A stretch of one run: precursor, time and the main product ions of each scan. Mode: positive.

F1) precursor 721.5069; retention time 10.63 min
134.9983 3
158.9669 6
164.9178 2
226.9471 6
294.9448 2
446.8949 4
447.9035 3
522.8919 3
653.5304 100
654.5362 37
654.6502 3
655.4421 3
655.5316 16
656.5295 3
685.4391 3
702.8702 3
718.7559 3
718.8196 6
719.4799 5
719.6032 3
719.7527 3
719.8165 6

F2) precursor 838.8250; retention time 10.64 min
158.9652 16
226.9534 100
227.9521 11
228.9538 8
352.9810 8
362.9283 28
430.9159 33
431.9190 9
498.9057 19
566.8934 55
567.8872 9
568.8909 14
634.8853 18
653.5435 8
702.8651 53
703.8740 9
704.8270 8
757.5363 7
770.8521 9
771.8470 9
834.6201 18
835.6545 11

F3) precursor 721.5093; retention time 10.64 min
158.9680 2
166.9745 1
226.9576 2
267.1156 1
301.7139 1
310.9084 1
371.1782 2
428.4396 2
464.5270 2
583.8731 2
653.1615 2
653.5370 100
654.2456 2
654.4526 2
654.5378 59
655.5381 14
656.5486 2
658.0447 1
685.4462 2
717.5582 1
718.8185 6
719.8200 5

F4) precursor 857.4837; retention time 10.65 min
158.9630 19
177.2174 7
208.0982 8
226.9523 100
227.9573 19
243.9391 9
308.2683 7
362.9271 7
430.9063 8
569.6364 7
582.8638 8
583.8676 7
611.8298 7
650.8580 7
653.5327 80
654.5393 30
655.5458 14
853.1078 6
853.1485 7
853.5503 8
853.5875 10
854.6251 7

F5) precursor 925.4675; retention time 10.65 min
158.9636 6
199.0611 5
226.9520 17
227.9535 11
267.1774 5
279.1586 6
294.9390 9
317.9019 5
446.9486 6
529.0144 5
565.9756 6
573.1564 5
577.3614 5
634.8745 6
653.2956 6
653.5327 100
654.5370 53
654.6595 5
655.5336 19
921.6504 15
922.6646 5
923.6533 5

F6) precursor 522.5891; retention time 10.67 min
182.8883 2
186.8223 2
226.9474 2
252.8789 2
254.2923 2
269.3069 2
270.3217 4
271.3230 2
298.0464 2
327.3406 2
330.6505 2
356.1162 2
385.1937 2
453.8608 2
478.6784 2
480.5567 2
482.4475 2
517.7770 2
519.4221 2
520.5778 2
521.0879 2
522.5967 100

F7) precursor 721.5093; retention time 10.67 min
158.9631 2
226.9510 2
447.8990 1
513.4121 1
634.8806 1
653.5322 100
654.5362 44
655.5376 11
656.5396 2
685.4266 1
717.7999 2
718.8163 3
719.8162 1
721.5066 1

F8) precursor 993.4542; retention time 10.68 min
90.9778 6
91.0120 6
158.9632 42
226.9519 100
227.9561 10
255.9387 8
352.9052 6
361.2342 10
362.9290 73
363.9284 17
432.9252 6
464.0840 6
653.5290 46
654.5331 9
654.6067 7
655.5472 12
664.9523 6
690.2875 6
719.8676 6
760.8514 7
860.4272 6
947.4442 7

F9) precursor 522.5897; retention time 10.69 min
146.1198 2
158.9652 2
184.8870 3
214.1599 3
226.9502 2
256.2973 2
270.3146 8
315.1842 2
317.8958 2
320.7834 2
371.1599 2
388.8406 2
403.2389 2
455.2926 2
485.2728 2
518.3678 2
519.4834 2
519.8278 3
520.2947 2
520.4651 3
520.5705 2
522.5944 100

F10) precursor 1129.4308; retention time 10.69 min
90.9774 9
158.9625 16
194.1792 8
217.9243 9
226.8504 8
226.9503 100
227.9530 9
228.9563 9
327.1482 8
362.9229 14
362.9630 8
430.9117 28
466.5461 11
498.8969 63
651.8772 8
653.5231 14
654.5270 10
719.8758 9
990.7690 9
1030.8027 9
1048.1705 8
1060.1169 10

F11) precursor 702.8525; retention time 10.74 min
158.9649 33
163.0982 6
226.9513 85
294.9425 12
362.9253 20
363.9260 6
366.9106 6
421.7580 7
430.9120 100
431.9200 16
466.5285 9
498.9008 52
500.9215 6
566.8829 18
567.8950 6
634.8694 7
664.9665 8
669.4642 6
699.4807 12
700.5244 8
700.7087 7
702.8596 11

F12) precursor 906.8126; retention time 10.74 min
226.9514 100
227.9562 7
253.0652 8
278.1674 8
294.9365 13
301.1735 10
314.1011 8
362.9221 27
371.8246 9
430.9170 11
498.9051 12
566.8854 28
634.3580 8
634.8778 38
653.5316 11
702.8658 9
770.8507 22
838.8185 11
903.6345 8
903.7297 11
904.6506 10
905.1755 8

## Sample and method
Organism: Cyanobacteria
Mass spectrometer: maXis
Preparation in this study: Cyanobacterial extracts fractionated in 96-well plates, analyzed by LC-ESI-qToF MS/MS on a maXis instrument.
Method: LC-ESI-qToF MS/MS, maXis
Dataset: Cyanobacteria
